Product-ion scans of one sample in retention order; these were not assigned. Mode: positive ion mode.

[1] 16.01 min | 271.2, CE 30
5-25% at m/z 60.5, 84.5, 92.8, 102.1, 150.1, 260.6, 264.4.
above 25% of base peak at m/z 74.0, 102.1, 221.9.

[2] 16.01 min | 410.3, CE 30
above 25% of base peak at m/z 60.4, 62.8, 65.3, 65.4, 68.0, 68.1, 77.2, 84.4, 217.4, 301.5.

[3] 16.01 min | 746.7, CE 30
above 25% of base peak at m/z 54.5, 55.0, 56.5, 61.0, 65.9, 66.0, 133.4, 301.5, 445.9, 729.4.

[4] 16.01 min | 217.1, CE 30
above 25% of base peak at m/z 52.8, 56.8, 62.9, 68.8, 77.3, 77.5, 97.4, 103.8, 129.6, 211.7.

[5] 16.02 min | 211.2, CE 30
above 25% of base peak at m/z 54.6, 65.3, 77.3, 77.8, 82.4, 96.6, 98.2, 128.6, 178.1, 208.6.

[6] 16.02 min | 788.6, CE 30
5-25% at m/z 60.1, 67.9, 68.2, 77.4, 88.4, 102.1.
above 25% of base peak at m/z 222.1, 231.1, 301.5, 473.9.

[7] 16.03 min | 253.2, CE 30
5-25% at m/z 50.8, 63.1, 68.2, 71.0, 72.7, 92.2, 114.0, 161.9, 213.4.
above 25% of base peak at m/z 220.9.

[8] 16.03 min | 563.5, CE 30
5-25% at m/z 68.8, 68.9, 73.9, 263.6, 301.5, 323.8, 515.4.
above 25% of base peak at m/z 220.9, 220.9, 301.5.

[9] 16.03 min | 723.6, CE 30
above 25% of base peak at m/z 57.0, 65.5, 69.3, 75.8, 102.1, 221.7, 221.7, 301.5, 449.4, 460.1.

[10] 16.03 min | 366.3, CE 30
5-25% at m/z 74.0, 77.4, 111.1, 116.4, 173.8, 227.3, 259.7, 301.5, 335.4.
above 25% of base peak at m/z 221.4.

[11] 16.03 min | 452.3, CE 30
above 25% of base peak at m/z 52.0, 68.7, 71.8, 74.7, 75.7, 81.5, 201.2, 221.6, 221.6, 439.8.

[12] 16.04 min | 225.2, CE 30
above 25% of base peak at m/z 55.2, 62.9, 65.4, 68.2, 71.0, 83.7, 85.6, 137.6, 210.7, 224.9.

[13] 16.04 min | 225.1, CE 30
above 25% of base peak at m/z 52.2, 77.3, 84.3, 115.1, 142.8, 144.3, 144.6, 150.6, 158.6, 169.2.

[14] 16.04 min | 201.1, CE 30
above 25% of base peak at m/z 60.8, 75.9, 77.1, 105.2, 134.1, 151.1, 156.2.

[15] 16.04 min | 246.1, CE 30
above 25% of base peak at m/z 54.7, 63.4, 81.3, 85.9, 127.9, 153.4, 174.7, 180.6, 217.3, 224.4.

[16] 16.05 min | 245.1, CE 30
above 25% of base peak at m/z 62.8, 68.0, 68.1, 71.0, 92.9, 109.9, 145.8, 175.9, 224.8, 224.8.

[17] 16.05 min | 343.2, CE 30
above 25% of base peak at m/z 62.9, 65.3, 68.0, 68.1, 68.1, 84.5, 117.3, 142.1, 301.5, 306.3.

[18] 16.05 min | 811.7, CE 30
above 25% of base peak at m/z 60.3, 61.0, 65.2, 77.2, 102.1, 111.2, 225.3, 340.7, 543.5, 615.7.

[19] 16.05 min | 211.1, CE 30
above 25% of base peak at m/z 56.5, 56.8, 58.7, 63.4, 66.9, 71.6, 73.7, 86.0, 134.5, 137.8.

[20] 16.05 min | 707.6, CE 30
5-25% at m/z 77.4, 318.3, 348.9, 519.2, 571.9.
above 25% of base peak at m/z 71.0, 164.2, 222.6, 301.5, 561.7.

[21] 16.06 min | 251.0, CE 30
above 25% of base peak at m/z 53.1, 56.1, 61.8, 64.0, 68.1, 96.9, 105.4, 122.5, 138.1, 224.1.

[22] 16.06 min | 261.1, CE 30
above 25% of base peak at m/z 65.3, 68.0, 70.8, 70.9, 102.0, 106.7, 126.3, 134.7, 224.9, 224.9.

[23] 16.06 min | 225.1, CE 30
above 25% of base peak at m/z 61.0, 61.0, 63.3, 63.9, 134.6, 153.5, 186.9, 209.0, 224.9, 224.9.

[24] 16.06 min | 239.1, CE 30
above 25% of base peak at m/z 51.8, 65.5, 68.2, 68.2, 68.2, 149.7, 178.8, 203.3, 212.8, 223.9.

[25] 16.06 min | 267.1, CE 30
5-25% at m/z 63.0, 68.1, 84.6, 97.5, 110.8, 124.3, 126.9, 147.4.
above 25% of base peak at m/z 71.0, 221.1.

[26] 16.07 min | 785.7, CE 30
above 25% of base peak at m/z 62.8, 113.6, 177.9, 200.4, 219.7, 267.0, 301.5, 337.4, 477.2, 591.2.

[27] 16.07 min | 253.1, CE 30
above 25% of base peak at m/z 62.8, 62.8, 65.3, 65.5, 80.8, 84.5, 93.9, 102.0, 129.3, 225.4.

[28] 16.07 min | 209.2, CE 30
above 25% of base peak at m/z 56.7, 60.5, 65.3, 68.1, 77.1, 91.3, 114.2, 140.4, 148.2, 175.2.

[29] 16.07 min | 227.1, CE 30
above 25% of base peak at m/z 65.3, 68.0, 72.8, 74.0, 84.5, 89.6, 102.1, 165.5, 216.0, 224.7.

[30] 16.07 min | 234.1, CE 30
5-25% at m/z 56.7, 62.9, 107.0.
above 25% of base peak at m/z 62.8, 65.3, 66.2, 100.0, 113.2, 113.4, 222.8.

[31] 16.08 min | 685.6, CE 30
above 25% of base peak at m/z 55.0, 59.2, 62.8, 63.6, 65.5, 68.2, 68.3, 71.0, 299.2, 301.5.

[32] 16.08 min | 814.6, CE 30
above 25% of base peak at m/z 65.5, 65.5, 169.2, 301.5, 349.6, 353.4, 367.7, 467.6, 480.7, 577.2.

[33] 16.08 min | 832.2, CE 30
5-25% at m/z 62.9, 65.4, 80.7, 84.5, 164.6, 177.7, 588.8, 623.5.
above 25% of base peak at m/z 221.9, 301.5.

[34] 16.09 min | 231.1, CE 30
above 25% of base peak at m/z 75.7, 81.8, 88.4, 110.1, 111.9, 113.0, 123.0, 143.1, 204.0, 225.6.

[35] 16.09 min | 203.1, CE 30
above 25% of base peak at m/z 58.8, 59.8, 65.5, 65.5, 65.8, 68.3, 76.6, 79.2, 102.6, 110.8.

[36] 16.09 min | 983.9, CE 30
above 25% of base peak at m/z 68.1, 69.2, 92.5, 147.0, 225.2, 229.7, 314.6, 525.1, 565.4, 677.3.

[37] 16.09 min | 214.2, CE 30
above 25% of base peak at m/z 62.8, 65.3, 65.3, 65.3, 65.3, 65.4, 65.4, 75.6, 77.3, 150.5.

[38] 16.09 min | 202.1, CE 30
above 25% of base peak at m/z 55.9, 58.3, 63.3, 71.3, 74.6, 77.8, 78.2, 94.6, 169.3.

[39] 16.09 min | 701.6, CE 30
above 25% of base peak at m/z 67.7, 81.4, 93.0, 129.7, 136.6, 217.9, 222.9, 222.9, 274.4, 301.5.

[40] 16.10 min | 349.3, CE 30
above 25% of base peak at m/z 52.8, 55.7, 81.3, 92.8, 102.1, 180.2, 222.6, 222.6, 291.6, 328.6.

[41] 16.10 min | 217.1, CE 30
above 25% of base peak at m/z 55.0, 61.0, 65.5, 70.9, 77.2, 79.7, 89.7, 105.8, 165.1, 166.8.

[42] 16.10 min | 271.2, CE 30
above 25% of base peak at m/z 63.0, 65.5, 74.2, 74.8, 81.0, 121.5, 181.3, 218.2, 249.7, 257.3.

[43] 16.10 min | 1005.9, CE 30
5-25% at m/z 140.9, 295.9, 374.8, 424.8, 570.9, 638.3, 775.8, 777.5.
above 25% of base peak at m/z 221.9, 301.5.

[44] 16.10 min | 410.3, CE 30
above 25% of base peak at m/z 50.2, 70.9, 85.1, 100.1, 102.0, 113.3, 148.4, 170.5, 192.8, 225.6.

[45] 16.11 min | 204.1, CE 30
above 25% of base peak at m/z 56.3, 66.0, 66.1, 68.6, 68.7, 68.7, 89.4, 106.5, 124.7, 144.2.

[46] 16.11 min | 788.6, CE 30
above 25% of base peak at m/z 62.6, 99.4, 126.8, 133.8, 225.3, 243.1, 288.3, 301.5, 706.4, 762.6.

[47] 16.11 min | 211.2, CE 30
above 25% of base peak at m/z 54.0, 64.3, 65.4, 65.5, 67.7, 70.4, 71.0, 79.7, 81.2, 101.4.

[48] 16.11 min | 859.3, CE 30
above 25% of base peak at m/z 62.8, 62.8, 68.1, 68.1, 71.0, 121.7, 222.6, 223.2, 287.0, 619.7.

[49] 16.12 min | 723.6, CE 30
above 25% of base peak at m/z 65.5, 128.3, 145.6, 167.1, 185.6, 222.1, 222.1, 236.2, 259.9, 301.5.

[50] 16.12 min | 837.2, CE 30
above 25% of base peak at m/z 62.8, 65.4, 65.4, 74.0, 79.1, 119.2, 196.0, 224.5, 224.6, 309.8.

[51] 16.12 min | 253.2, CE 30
above 25% of base peak at m/z 53.9, 59.3, 63.3, 68.7, 76.8, 86.2, 158.6, 184.3, 224.2, 250.3.

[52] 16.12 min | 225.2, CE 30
5-25% at m/z 66.9, 69.7, 74.2, 77.4, 80.9, 132.6, 163.5, 198.8, 219.0.
above 25% of base peak at m/z 222.4.

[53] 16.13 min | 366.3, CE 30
above 25% of base peak at m/z 62.9, 65.5, 74.0, 163.9, 218.2, 221.7, 221.7, 233.8, 234.9, 301.5.

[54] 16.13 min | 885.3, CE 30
5-25% at m/z 62.9, 68.1, 71.1, 80.8, 84.5, 206.9, 305.2, 448.7.
above 25% of base peak at m/z 221.4, 301.5.

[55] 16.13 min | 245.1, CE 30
above 25% of base peak at m/z 56.1, 57.8, 66.8, 71.0, 77.3, 97.4, 110.9, 127.5, 140.3, 224.9.

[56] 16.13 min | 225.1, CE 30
above 25% of base peak at m/z 65.4, 65.4, 68.1, 71.0, 75.2, 119.2, 121.3, 125.2, 166.3, 189.5.

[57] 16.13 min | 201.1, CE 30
above 25% of base peak at m/z 68.0, 68.1, 68.1, 68.1, 70.9, 77.2, 80.7, 128.4, 170.0, 195.4.

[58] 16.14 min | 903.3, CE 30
above 25% of base peak at m/z 71.5, 104.2, 107.8, 162.6, 301.5, 301.5, 387.3, 646.1, 758.8, 789.3.

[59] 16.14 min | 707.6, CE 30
above 25% of base peak at m/z 62.9, 65.5, 68.0, 71.0, 71.1, 71.1, 77.2, 94.0, 103.9, 224.8.

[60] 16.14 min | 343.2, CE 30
5-25% at m/z 68.3, 77.3, 77.3, 92.8, 165.7, 304.5.
above 25% of base peak at m/z 68.3, 220.9, 220.9, 301.5.

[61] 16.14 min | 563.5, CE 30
above 25% of base peak at m/z 58.3, 65.4, 221.6, 221.6, 301.5, 342.3, 379.2, 452.2, 520.9, 560.8.

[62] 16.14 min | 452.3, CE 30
5-25% at m/z 66.1, 74.8, 92.1, 112.0, 163.5, 181.6, 264.2, 268.3.
above 25% of base peak at m/z 221.6, 301.5.

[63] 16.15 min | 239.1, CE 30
above 25% of base peak at m/z 55.7, 68.2, 68.2, 71.0, 71.0, 74.1, 104.3, 143.6, 151.5, 222.6.

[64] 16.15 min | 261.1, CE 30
above 25% of base peak at m/z 56.9, 62.8, 65.4, 68.1, 70.9, 70.9, 77.3, 92.6, 224.3, 241.5.

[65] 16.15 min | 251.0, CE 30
above 25% of base peak at m/z 65.4, 65.4, 68.1, 70.9, 74.0, 84.4, 95.4, 183.4, 187.4, 198.2.

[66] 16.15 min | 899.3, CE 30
above 25% of base peak at m/z 73.3, 74.6, 157.4, 171.6, 203.6, 238.4, 301.5, 301.5, 305.2, 408.1.

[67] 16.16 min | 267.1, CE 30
above 25% of base peak at m/z 51.1, 62.2, 71.0, 74.1, 77.2, 92.7, 99.1, 107.2, 224.2, 224.2.

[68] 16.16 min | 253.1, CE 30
above 25% of base peak at m/z 65.3, 80.8, 88.4, 89.2, 92.0, 102.0, 168.4, 169.3, 173.0, 212.2.

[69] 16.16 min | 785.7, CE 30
above 25% of base peak at m/z 118.6, 150.1, 178.4, 222.7, 238.7, 248.4, 301.5, 309.1, 370.7, 639.9.

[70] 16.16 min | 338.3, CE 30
5-25% at m/z 53.8, 57.6, 65.3, 68.0, 103.2, 107.9, 128.2.
above 25% of base peak at m/z 220.9, 220.9, 301.5.

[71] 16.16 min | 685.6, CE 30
above 25% of base peak at m/z 62.9, 68.2, 84.5, 205.8, 223.2, 225.4, 225.4, 370.9, 430.3, 490.3.

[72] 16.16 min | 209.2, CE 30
above 25% of base peak at m/z 52.2, 53.5, 56.7, 71.1, 77.3, 125.2, 126.8, 141.6, 179.6.

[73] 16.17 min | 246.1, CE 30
above 25% of base peak at m/z 62.8, 62.8, 65.3, 68.0, 81.0, 110.6, 124.7, 206.9, 224.9, 231.7.

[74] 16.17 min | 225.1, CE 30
above 25% of base peak at m/z 51.4, 56.7, 63.3, 63.4, 66.0, 99.6, 164.2, 205.4, 224.9, 224.9.

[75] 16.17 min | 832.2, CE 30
above 25% of base peak at m/z 66.9, 68.3, 81.1, 98.1, 224.8, 252.8, 266.1, 345.8, 429.1, 607.4.

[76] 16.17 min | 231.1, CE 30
above 25% of base peak at m/z 65.5, 68.3, 68.3, 68.4, 71.3, 97.6, 109.6, 131.4, 174.5, 224.9.

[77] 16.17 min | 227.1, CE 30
5-25% at m/z 59.6, 74.2, 104.7, 124.7.
above 25% of base peak at m/z 88.4, 116.4, 144.9, 162.6, 205.2, 222.8.

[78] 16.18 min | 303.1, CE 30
above 25% of base peak at m/z 76.6, 94.2, 121.4, 143.3, 167.1, 177.3, 210.6, 223.3, 301.5, 301.5.

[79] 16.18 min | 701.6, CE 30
above 25% of base peak at m/z 63.0, 63.7, 74.1, 99.7, 225.6, 322.3, 486.3, 528.9, 533.6, 568.9.

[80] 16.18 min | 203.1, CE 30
above 25% of base peak at m/z 54.4, 55.8, 63.0, 65.5, 71.2, 102.1, 102.5, 150.5, 161.3, 186.5.

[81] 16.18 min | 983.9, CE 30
above 25% of base peak at m/z 68.1, 68.1, 68.1, 70.9, 106.5, 199.7, 225.6, 333.8, 711.3, 947.9.

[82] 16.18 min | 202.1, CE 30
above 25% of base peak at m/z 52.3, 58.1, 59.3, 65.3, 68.0, 70.5, 119.2, 124.5, 160.4, 161.7.

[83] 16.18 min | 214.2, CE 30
above 25% of base peak at m/z 52.4, 68.7, 68.7, 71.5, 78.1, 81.4, 125.0, 198.6, 204.7, 205.5.

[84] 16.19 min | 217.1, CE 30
above 25% of base peak at m/z 62.9, 65.4, 65.5, 68.2, 77.5, 95.6, 96.5, 102.1, 150.5, 184.8.

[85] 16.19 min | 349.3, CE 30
above 25% of base peak at m/z 62.9, 62.9, 68.1, 70.9, 107.5, 120.6, 144.9, 221.9, 222.0, 301.5.

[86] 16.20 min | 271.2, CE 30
above 25% of base peak at m/z 55.6, 71.1, 74.1, 102.2, 102.4, 115.2, 174.6, 190.2, 211.9, 228.8.

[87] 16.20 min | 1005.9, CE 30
above 25% of base peak at m/z 80.9, 178.2, 206.0, 221.9, 221.9, 301.5, 393.0, 511.4, 803.4, 885.6.

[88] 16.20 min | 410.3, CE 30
above 25% of base peak at m/z 65.3, 65.4, 77.1, 101.7, 163.5, 205.0, 301.5, 301.5, 342.2, 366.6.

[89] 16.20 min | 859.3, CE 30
above 25% of base peak at m/z 62.9, 68.1, 84.4, 99.0, 99.4, 114.3, 176.5, 185.7, 301.5, 743.3.

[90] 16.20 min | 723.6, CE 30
above 25% of base peak at m/z 50.9, 62.9, 65.4, 84.5, 119.4, 181.7, 217.1, 225.3, 225.3, 273.1.

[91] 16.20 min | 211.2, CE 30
above 25% of base peak at m/z 65.4, 71.2, 72.7, 77.3, 88.4, 102.1, 111.4, 119.6, 142.6, 199.5.

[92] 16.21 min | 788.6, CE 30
above 25% of base peak at m/z 81.7, 111.4, 138.9, 172.4, 211.8, 279.4, 301.5, 341.1, 356.4, 369.8.

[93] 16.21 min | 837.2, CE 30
5-25% at m/z 68.2, 84.6, 86.1, 107.8, 153.5, 223.7, 301.5, 590.2, 813.3.
above 25% of base peak at m/z 222.1.

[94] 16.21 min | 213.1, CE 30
above 25% of base peak at m/z 65.3, 65.4, 73.9, 83.2, 96.6, 97.5, 106.5, 121.6, 143.0, 188.3.

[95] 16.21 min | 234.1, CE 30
above 25% of base peak at m/z 61.5, 65.9, 67.3, 68.7, 77.9, 84.2, 101.5, 157.0, 159.8, 224.7.

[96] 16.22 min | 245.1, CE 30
above 25% of base peak at m/z 56.7, 61.1, 62.9, 65.5, 68.1, 71.0, 77.3, 241.8.

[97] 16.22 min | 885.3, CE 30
above 25% of base peak at m/z 63.6, 125.8, 180.2, 187.7, 224.9, 233.1, 249.0, 440.4, 531.4.

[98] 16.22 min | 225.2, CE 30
above 25% of base peak at m/z 54.1, 70.9, 71.0, 84.1, 118.3, 188.4, 202.8, 203.2, 222.4, 222.4.

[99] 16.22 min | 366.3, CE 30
5-25% at m/z 103.3, 168.3.
above 25% of base peak at m/z 50.7, 68.1, 71.0, 77.2, 157.7, 195.3, 221.7, 364.2.

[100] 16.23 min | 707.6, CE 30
above 25% of base peak at m/z 62.9, 88.5, 106.4, 107.6, 107.8, 225.7, 268.5, 407.0, 516.2, 614.1.

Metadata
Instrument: Thermo Q Exactive HF-X Orbitrap
Preparation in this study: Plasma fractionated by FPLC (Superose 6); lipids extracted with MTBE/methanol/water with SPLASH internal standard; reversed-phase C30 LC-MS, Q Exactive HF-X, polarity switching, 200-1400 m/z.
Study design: Lipidomics of plasma lipoprotein fractions separated by size exclusion chromatography from transgenic mice carrying human PNPLA3 I148M or wild-type PNPLA3. The aim is to compare triglyceride abundance across VLDL fractions to assess VLDL secretion differences.
Run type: pooled QC
Method: reversed phase C30, polarity switching
This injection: chromatography: Reversed phase; Thermo Accucore C30 (150 x 2.1 mm, 2.6 µm); sample source: Plasma VLDL Fraction
Project: Lipidomics characterization from plasma VLDL fractions isolated from human PNPLA3 wild type and human PNPLA3(I148M) knock in mice.
